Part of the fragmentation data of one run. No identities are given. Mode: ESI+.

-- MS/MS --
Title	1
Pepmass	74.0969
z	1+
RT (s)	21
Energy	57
# Peak m/z	intensity [%]
60.278	2
64.254	2
74.097	100

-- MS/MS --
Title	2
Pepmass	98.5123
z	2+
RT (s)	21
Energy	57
# Peak m/z	intensity [%]
55.935	31
56.943	100
57.935	13
57.943	6
72.938	69
87.004	19
90.948	20
112.732	4
113.964	18
118.083	4
119.387	4
126.817	4
131.975	8
191.102	4

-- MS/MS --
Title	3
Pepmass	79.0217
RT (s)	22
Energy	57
# Peak m/z	intensity [%]
61.011	24
62.019	7
62.991	4
63.998	100
79.022	97

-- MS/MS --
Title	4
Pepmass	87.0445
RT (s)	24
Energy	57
# Peak m/z	intensity [%]
57.646	4
61.362	4
61.715	3
70.037	4
87.045	100

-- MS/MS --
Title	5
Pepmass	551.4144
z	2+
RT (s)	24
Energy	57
# Peak m/z	intensity [%]
81.070	39
85.102	32
90.948	33
95.086	54
146.974	34
164.985	93
267.269	34
313.274	54
341.305	100
357.208	48
375.220	29
413.236	50
431.246	34
505.282	33

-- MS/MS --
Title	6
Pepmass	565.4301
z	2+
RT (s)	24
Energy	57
# Peak m/z	intensity [%]
81.070	26
85.102	26
95.086	46
164.985	53
180.888	29
267.269	33
282.279	29
310.311	31
341.305	100
357.210	41
386.276	24
413.236	45
431.244	30
505.284	33

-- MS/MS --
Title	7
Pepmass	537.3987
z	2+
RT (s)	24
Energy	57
# Peak m/z	intensity [%]
81.070	20
85.102	23
90.948	22
95.086	28
109.102	19
164.985	47
239.237	24
281.295	25
282.279	100
299.306	23
313.275	48
341.307	30
347.188	21
403.214	19

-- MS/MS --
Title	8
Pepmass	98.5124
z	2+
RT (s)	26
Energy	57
# Peak m/z	intensity [%]
51.235	11
55.935	40
56.943	100
59.128	11
70.066	12
72.938	74
74.738	13
87.005	28
90.948	29
113.964	29
122.823	10
131.826	11
131.974	14
156.932	12

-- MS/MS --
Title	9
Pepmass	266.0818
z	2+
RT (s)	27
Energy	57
# Peak m/z	intensity [%]
69.045	13
81.045	6
82.053	8
118.065	4
131.049	3
136.076	5
158.976	16
223.555	6
244.561	6
245.077	100
245.578	14
255.008	4
266.080	16
489.147	4

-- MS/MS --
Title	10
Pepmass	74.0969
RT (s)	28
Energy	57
# Peak m/z	intensity [%]
56.050	3
57.034	1
57.070	2
74.097	100

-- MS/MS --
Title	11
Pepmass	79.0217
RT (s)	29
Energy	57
# Peak m/z	intensity [%]
61.011	22
62.019	7
62.990	4
63.998	100
79.022	95

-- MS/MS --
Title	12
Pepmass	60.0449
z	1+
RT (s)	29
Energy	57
# Peak m/z	intensity [%]
60.045	100
60.081	1

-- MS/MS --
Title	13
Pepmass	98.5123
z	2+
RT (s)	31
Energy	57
# Peak m/z	intensity [%]
54.007	6
55.055	14
55.935	32
56.943	93
57.935	8
70.066	22
72.938	100
72.973	6
77.319	6
81.034	7
87.004	21
90.948	33
113.964	21
131.974	9

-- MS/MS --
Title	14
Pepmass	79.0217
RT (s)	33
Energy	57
# Peak m/z	intensity [%]
61.011	23
62.019	7
62.990	4
63.998	100
79.022	84

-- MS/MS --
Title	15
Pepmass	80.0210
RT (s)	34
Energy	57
# Peak m/z	intensity [%]
62.011	16
62.015	44
62.990	4
63.018	5
63.022	13
63.998	100
64.998	69
65.002	84
80.021	40

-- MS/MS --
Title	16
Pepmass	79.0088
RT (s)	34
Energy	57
# Peak m/z	intensity [%]
61.011	22
62.019	7
62.990	4
63.998	100

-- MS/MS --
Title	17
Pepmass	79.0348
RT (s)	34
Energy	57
# Peak m/z	intensity [%]
61.011	22
62.019	7
62.991	4
63.998	100

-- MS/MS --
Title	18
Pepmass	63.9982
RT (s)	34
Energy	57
# Peak m/z	intensity [%]
59.967	10
63.998	100

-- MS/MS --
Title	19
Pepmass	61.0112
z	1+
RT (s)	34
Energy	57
# Peak m/z	intensity [%]
59.967	3
61.011	100
61.040	1

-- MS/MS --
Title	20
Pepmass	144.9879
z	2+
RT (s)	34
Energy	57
# Peak m/z	intensity [%]
62.019	100
62.930	36
70.958	18
72.938	18
79.022	58
114.986	35
116.480	25
121.967	51
123.992	73
134.920	48
150.951	25
152.930	27
168.962	40
185.964	34

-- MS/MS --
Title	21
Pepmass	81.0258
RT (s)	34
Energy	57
# Peak m/z	intensity [%]
63.007	24
64.015	7
64.986	4
65.994	100

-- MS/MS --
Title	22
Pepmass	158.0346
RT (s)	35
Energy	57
# Peak m/z	intensity [%]
53.039	2
61.011	6
62.015	3
63.998	28
64.998	5
65.002	6
79.022	100
80.021	15
80.025	62
94.065	4
95.050	6
105.045	3
112.112	2
140.053	6

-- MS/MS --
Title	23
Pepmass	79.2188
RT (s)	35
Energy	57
# Peak m/z	intensity [%]
61.011	24
62.019	7
62.991	4
63.998	100

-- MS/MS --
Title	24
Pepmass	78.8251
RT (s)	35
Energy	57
# Peak m/z	intensity [%]
61.011	21
62.019	7
62.991	4
63.998	100

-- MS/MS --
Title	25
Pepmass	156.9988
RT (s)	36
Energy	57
# Peak m/z	intensity [%]
61.011	5
63.998	21
79.022	100

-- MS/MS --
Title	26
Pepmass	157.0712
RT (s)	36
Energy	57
# Peak m/z	intensity [%]
61.011	5
63.998	21
79.022	100

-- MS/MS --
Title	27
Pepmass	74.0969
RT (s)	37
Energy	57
# Peak m/z	intensity [%]
56.050	2
57.034	1
57.071	2
58.008	1
65.991	1
74.097	100

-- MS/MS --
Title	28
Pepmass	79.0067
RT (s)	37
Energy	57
# Peak m/z	intensity [%]
61.011	23
62.019	7
62.991	4
63.998	100

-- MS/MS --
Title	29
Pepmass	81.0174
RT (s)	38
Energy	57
# Peak m/z	intensity [%]
63.007	25
64.015	8
64.986	4
65.994	100
81.017	91

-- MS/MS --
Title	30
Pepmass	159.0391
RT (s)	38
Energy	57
# Peak m/z	intensity [%]
61.011	6
62.019	2
63.007	5
63.998	21
65.994	24
79.022	100
81.017	94

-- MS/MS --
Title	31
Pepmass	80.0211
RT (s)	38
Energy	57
# Peak m/z	intensity [%]
62.011	11
62.014	29
62.990	3
63.018	3
63.022	9
63.998	69
64.998	46
65.002	60
80.021	30
80.025	100

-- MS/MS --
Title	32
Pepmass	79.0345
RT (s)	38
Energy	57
# Peak m/z	intensity [%]
61.011	23
62.019	7
62.991	4
63.998	100

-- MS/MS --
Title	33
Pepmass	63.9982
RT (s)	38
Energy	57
# Peak m/z	intensity [%]
59.967	8
63.998	100

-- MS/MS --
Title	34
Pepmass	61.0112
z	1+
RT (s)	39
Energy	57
# Peak m/z	intensity [%]
57.065	1
61.011	100

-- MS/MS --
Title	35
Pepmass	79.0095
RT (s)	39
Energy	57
# Peak m/z	intensity [%]
61.011	24
62.019	7
62.990	4
63.998	100

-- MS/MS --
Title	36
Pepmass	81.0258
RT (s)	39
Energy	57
# Peak m/z	intensity [%]
63.007	23
64.015	8
64.986	4
65.994	100

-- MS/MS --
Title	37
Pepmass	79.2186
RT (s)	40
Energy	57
# Peak m/z	intensity [%]
61.011	22
62.019	7
62.990	4
63.998	100

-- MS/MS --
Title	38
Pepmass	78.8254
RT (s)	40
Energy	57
# Peak m/z	intensity [%]
61.011	23
62.019	8
62.991	4
63.998	100

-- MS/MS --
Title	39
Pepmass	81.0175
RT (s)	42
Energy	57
# Peak m/z	intensity [%]
63.007	25
64.015	7
64.986	4
65.994	100
81.018	93

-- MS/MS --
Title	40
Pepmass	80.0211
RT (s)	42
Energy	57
# Peak m/z	intensity [%]
62.011	15
62.015	45
62.990	3
63.018	5
63.022	13
63.998	100
64.998	69
65.002	89
80.021	41

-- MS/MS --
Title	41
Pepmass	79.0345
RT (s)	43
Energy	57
# Peak m/z	intensity [%]
61.011	23
62.019	7
62.991	4
63.998	100

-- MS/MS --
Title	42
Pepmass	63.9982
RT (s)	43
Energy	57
# Peak m/z	intensity [%]
59.967	9
60.058	2
63.998	100

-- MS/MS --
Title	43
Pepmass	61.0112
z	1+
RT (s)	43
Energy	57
# Peak m/z	intensity [%]
58.394	1
61.011	100

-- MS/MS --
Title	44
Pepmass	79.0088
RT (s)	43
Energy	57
# Peak m/z	intensity [%]
61.011	22
62.019	7
62.990	4
63.998	100

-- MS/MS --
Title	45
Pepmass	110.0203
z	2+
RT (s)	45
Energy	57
# Peak m/z	intensity [%]
65.039	37
67.042	61
69.034	13
72.938	17
80.050	26
82.066	100
87.004	72
92.050	18
100.081	30
112.040	29
113.964	29
131.974	15

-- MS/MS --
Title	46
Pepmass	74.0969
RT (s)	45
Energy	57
# Peak m/z	intensity [%]
56.050	2
56.930	1
57.071	2
74.097	100

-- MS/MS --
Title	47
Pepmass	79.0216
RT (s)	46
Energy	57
# Peak m/z	intensity [%]
61.011	23
62.019	7
62.991	4
63.998	100
79.022	95

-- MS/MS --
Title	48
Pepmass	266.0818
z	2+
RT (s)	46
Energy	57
# Peak m/z	intensity [%]
69.045	16
81.045	8
82.053	9
91.054	4
118.065	4
136.075	5
144.081	30
158.976	17
223.555	5
244.561	5
245.077	100
245.578	15
266.080	15
446.102	4

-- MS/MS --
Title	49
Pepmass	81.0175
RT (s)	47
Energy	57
# Peak m/z	intensity [%]
63.007	24
64.015	7
64.986	4
65.994	100
81.018	99

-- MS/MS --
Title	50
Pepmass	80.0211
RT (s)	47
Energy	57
# Peak m/z	intensity [%]
62.011	10
62.015	26
62.990	2
63.018	3
63.022	8
63.998	61
64.998	41
65.002	52
80.021	24
80.025	100

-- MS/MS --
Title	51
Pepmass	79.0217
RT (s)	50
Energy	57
# Peak m/z	intensity [%]
61.011	23
62.019	8
62.990	4
63.998	100
79.022	96

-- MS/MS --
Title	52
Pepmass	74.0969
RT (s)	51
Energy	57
# Peak m/z	intensity [%]
56.050	1
57.070	2
74.097	100

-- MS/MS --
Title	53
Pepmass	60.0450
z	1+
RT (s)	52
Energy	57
# Peak m/z	intensity [%]
60.045	100
60.081	3

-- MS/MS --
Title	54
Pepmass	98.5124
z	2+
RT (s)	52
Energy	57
# Peak m/z	intensity [%]
55.935	21
56.050	100
56.943	54
57.045	10
70.066	15
71.061	10
72.938	67
82.029	8
87.005	16
90.948	28
96.009	7
113.893	7
113.964	12
131.974	11

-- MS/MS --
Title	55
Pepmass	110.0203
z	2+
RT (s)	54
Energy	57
# Peak m/z	intensity [%]
58.070	9
64.711	8
72.938	14
77.762	7
82.066	16
85.736	8
87.004	100
89.462	8
96.010	16
100.081	23
113.964	36
117.713	7
131.975	19

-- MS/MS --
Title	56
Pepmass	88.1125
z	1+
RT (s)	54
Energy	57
# Peak m/z	intensity [%]
59.908	2
60.081	3
70.066	5
86.007	3
88.112	100

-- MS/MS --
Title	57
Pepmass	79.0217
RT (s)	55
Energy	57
# Peak m/z	intensity [%]
61.011	23
62.019	8
62.991	4
63.998	100
79.022	94

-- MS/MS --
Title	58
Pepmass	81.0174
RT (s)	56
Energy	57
# Peak m/z	intensity [%]
63.007	23
64.015	8
64.986	4
65.994	100
81.017	98

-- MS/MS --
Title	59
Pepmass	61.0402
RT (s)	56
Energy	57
# Peak m/z	intensity [%]
56.038	1
61.040	100

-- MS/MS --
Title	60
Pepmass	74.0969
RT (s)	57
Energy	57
# Peak m/z	intensity [%]
56.050	2
57.034	1
57.070	2
74.097	100

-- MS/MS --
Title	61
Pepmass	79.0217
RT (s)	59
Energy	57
# Peak m/z	intensity [%]
61.011	23
62.019	7
62.990	4
63.998	100
79.022	99

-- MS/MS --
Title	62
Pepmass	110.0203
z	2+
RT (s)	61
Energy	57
# Peak m/z	intensity [%]
62.054	9
63.236	9
65.039	10
72.938	11
75.810	10
87.005	100
96.010	13
100.115	10
103.136	10
113.964	37
126.508	10
131.974	24
134.046	9

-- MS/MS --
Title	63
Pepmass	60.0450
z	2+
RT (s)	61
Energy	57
# Peak m/z	intensity [%]
50.358	1
52.303	1
60.045	100
72.345	1
90.771	1
93.323	1
120.159	1

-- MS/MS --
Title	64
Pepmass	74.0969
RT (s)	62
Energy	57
# Peak m/z	intensity [%]
56.050	2
57.034	1
57.071	1
74.097	100

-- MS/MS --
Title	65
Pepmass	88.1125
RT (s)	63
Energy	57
# Peak m/z	intensity [%]
54.983	2
60.081	4
70.066	6
88.113	100

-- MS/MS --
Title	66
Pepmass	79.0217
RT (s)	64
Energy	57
# Peak m/z	intensity [%]
61.011	23
62.019	7
62.990	4
63.998	100
79.022	94

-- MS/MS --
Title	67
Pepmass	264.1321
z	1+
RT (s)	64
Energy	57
# Peak m/z	intensity [%]
83.994	1
264.132	100

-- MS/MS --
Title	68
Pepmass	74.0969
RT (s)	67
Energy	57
# Peak m/z	intensity [%]
56.050	2
57.070	1
66.007	1
74.097	100

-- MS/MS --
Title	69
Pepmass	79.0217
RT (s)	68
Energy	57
# Peak m/z	intensity [%]
61.011	23
62.019	7
62.990	3
63.998	100
79.022	95

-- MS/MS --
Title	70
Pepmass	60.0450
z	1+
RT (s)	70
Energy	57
# Peak m/z	intensity [%]
60.045	100
60.081	2

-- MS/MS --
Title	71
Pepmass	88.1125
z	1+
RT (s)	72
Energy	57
# Peak m/z	intensity [%]
60.081	4
70.066	6
88.113	100

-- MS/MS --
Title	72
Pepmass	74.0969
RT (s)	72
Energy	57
# Peak m/z	intensity [%]
56.050	1
57.070	2
74.097	100

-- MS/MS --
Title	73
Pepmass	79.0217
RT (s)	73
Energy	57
# Peak m/z	intensity [%]
61.011	22
62.019	8
62.990	4
63.998	100
79.022	97

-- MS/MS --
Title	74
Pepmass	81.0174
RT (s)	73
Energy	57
# Peak m/z	intensity [%]
63.007	25
64.015	8
64.986	4
65.994	100
81.017	100

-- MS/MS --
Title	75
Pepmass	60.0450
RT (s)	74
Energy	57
# Peak m/z	intensity [%]
60.045	100
60.081	3

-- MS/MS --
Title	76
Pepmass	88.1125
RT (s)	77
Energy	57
# Peak m/z	intensity [%]
60.081	5
70.066	5
88.113	100

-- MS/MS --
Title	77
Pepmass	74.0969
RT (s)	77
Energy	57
# Peak m/z	intensity [%]
56.050	2
57.071	2
74.097	100

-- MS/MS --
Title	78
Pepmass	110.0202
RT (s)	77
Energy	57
# Peak m/z	intensity [%]
72.938	28
82.065	27
87.005	100

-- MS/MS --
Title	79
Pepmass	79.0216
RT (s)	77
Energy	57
# Peak m/z	intensity [%]
61.011	22
62.019	7
62.991	3
63.998	100
79.022	92

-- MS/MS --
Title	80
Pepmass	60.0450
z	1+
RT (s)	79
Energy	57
# Peak m/z	intensity [%]
60.045	100
60.081	2

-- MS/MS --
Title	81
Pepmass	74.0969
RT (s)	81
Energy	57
# Peak m/z	intensity [%]
56.050	2
57.034	1
57.070	3
74.097	100

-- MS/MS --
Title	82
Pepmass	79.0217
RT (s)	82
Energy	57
# Peak m/z	intensity [%]
61.011	23
62.019	7
62.990	4
63.998	100
79.022	92

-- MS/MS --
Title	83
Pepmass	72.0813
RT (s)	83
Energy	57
# Peak m/z	intensity [%]
53.039	6
55.055	100
56.050	12
57.058	41
72.081	79

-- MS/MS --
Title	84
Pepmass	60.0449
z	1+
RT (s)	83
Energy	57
# Peak m/z	intensity [%]
60.045	100
60.081	3

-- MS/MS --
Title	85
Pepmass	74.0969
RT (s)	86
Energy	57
# Peak m/z	intensity [%]
52.934	1
56.050	2
57.034	1
57.070	3
58.066	4
59.074	2
74.097	100

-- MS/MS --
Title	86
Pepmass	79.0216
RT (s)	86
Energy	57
# Peak m/z	intensity [%]
61.011	23
62.019	7
62.990	4
63.998	100
79.022	95

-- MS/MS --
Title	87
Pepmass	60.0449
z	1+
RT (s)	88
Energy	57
# Peak m/z	intensity [%]
60.045	100
60.081	3

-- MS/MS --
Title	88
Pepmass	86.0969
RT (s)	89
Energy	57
# Peak m/z	intensity [%]
56.050	11
57.058	19
58.066	11
69.034	28
69.070	40
71.074	17
86.097	100

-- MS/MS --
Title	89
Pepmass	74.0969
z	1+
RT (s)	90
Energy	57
# Peak m/z	intensity [%]
56.050	2
57.070	2
58.066	12
59.074	7
74.097	100

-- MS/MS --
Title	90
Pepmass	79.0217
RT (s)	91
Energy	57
# Peak m/z	intensity [%]
61.011	22
62.019	8
62.991	4
63.998	100
79.022	97

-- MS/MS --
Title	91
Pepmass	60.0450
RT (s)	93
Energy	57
# Peak m/z	intensity [%]
60.045	100
60.081	2

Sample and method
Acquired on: Thermo Q Exactive HF hybrid Orbitrap
Preparation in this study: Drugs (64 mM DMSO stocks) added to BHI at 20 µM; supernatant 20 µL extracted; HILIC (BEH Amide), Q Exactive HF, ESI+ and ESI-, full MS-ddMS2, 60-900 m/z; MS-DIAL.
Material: bacterial growth medium
Medium: Brain Heart Infusion
Dose: 20 µM
Run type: medium control
Run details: factor: Ketoconazole
Data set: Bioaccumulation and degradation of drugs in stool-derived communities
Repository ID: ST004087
